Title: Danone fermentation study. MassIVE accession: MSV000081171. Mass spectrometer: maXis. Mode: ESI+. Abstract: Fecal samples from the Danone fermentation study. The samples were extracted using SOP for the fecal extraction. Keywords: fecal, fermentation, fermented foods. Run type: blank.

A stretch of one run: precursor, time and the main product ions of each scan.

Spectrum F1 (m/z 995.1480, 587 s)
960.660 100
961.169 86
960.142 44
959.640 40
961.666 30
962.164 26
226.948 17
337.108 14
362.925 13
158.965 12
962.667 9
294.943 7
430.914 6
90.977 5
252.882 5
993.184 5
431.926 5
338.111 5

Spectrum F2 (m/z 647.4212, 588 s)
647.430 100
337.106 34
496.327 8
621.423 8
117.091 7
603.414 7
563.378 6
186.122 6
447.297 6
87.046 6
389.253 6
409.266 6
215.148 5
429.286 5
505.338 5
244.163 5
267.175 5
331.208 5

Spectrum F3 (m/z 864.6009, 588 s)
864.595 100
226.952 72
860.910 67
860.582 39
861.250 27
842.588 23
862.559 19
216.920 18
862.121 16
90.976 16
362.924 15
860.831 13
430.920 13
218.915 13
87.044 12
862.617 12
158.963 11
861.597 11

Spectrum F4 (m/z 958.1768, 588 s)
958.179 100
936.631 60
226.948 56
937.143 43
937.647 36
87.045 36
447.288 30
505.326 27
795.551 26
679.454 23
938.135 21
737.507 19
955.302 17
907.612 16
913.623 15
117.090 15
908.119 15
955.605 15

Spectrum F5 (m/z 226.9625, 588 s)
90.977 100
158.962 22
138.110 3
114.093 3
84.084 2
108.987 2

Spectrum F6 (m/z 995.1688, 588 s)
961.167 100
960.653 71
960.148 54
961.669 40
959.639 37
226.950 15
962.175 14
962.666 11
216.925 9
337.102 8
961.547 7
685.437 7
243.949 5
937.117 5
158.965 5
990.674 5
959.727 5
991.189 5

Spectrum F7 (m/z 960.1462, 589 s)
960.143 100
958.176 11
957.669 7
936.636 6
937.144 6
957.170 6
226.951 4
937.630 4
938.152 3
203.127 2
958.329 2
958.450 2
87.044 2
938.643 2
930.619 2
958.261 1
958.043 1
447.292 1

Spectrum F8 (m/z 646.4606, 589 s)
337.106 100
389.257 36
286.858 35
621.422 34
215.147 32
305.876 32
267.178 31
186.127 29
213.110 29
563.373 27
87.046 26
325.222 25
342.219 25
400.268 25
331.208 24
467.318 24
244.164 23
313.201 21

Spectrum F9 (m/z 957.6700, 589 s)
226.950 100
936.643 96
937.141 93
957.671 76
87.044 40
937.656 34
158.967 25
914.135 18
930.594 17
430.911 16
563.364 15
216.925 13
955.207 13
573.887 13
737.489 13
938.142 13
873.594 13
913.624 13

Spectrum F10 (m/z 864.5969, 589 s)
864.600 100
860.915 42
226.953 31
860.597 23
861.246 22
861.586 15
158.966 12
862.118 11
862.619 9
860.247 8
566.880 7
320.861 6
530.801 6
556.875 6
430.915 6
841.576 5
845.570 5
862.929 5

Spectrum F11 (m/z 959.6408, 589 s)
959.642 100
957.167 9
957.669 7
936.648 7
937.146 7
937.651 4
938.153 3
226.953 3
621.418 2
447.293 2
679.460 2
957.980 2
907.607 2
87.042 2
619.406 2
958.032 2
430.914 1
908.106 1

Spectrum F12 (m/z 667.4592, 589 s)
226.952 100
667.459 83
648.443 81
648.108 69
648.777 65
362.925 45
158.964 21
665.959 21
647.766 20
649.126 19
430.912 19
363.936 17
648.062 16
664.461 13
175.135 12
227.955 10
107.966 9
665.470 9
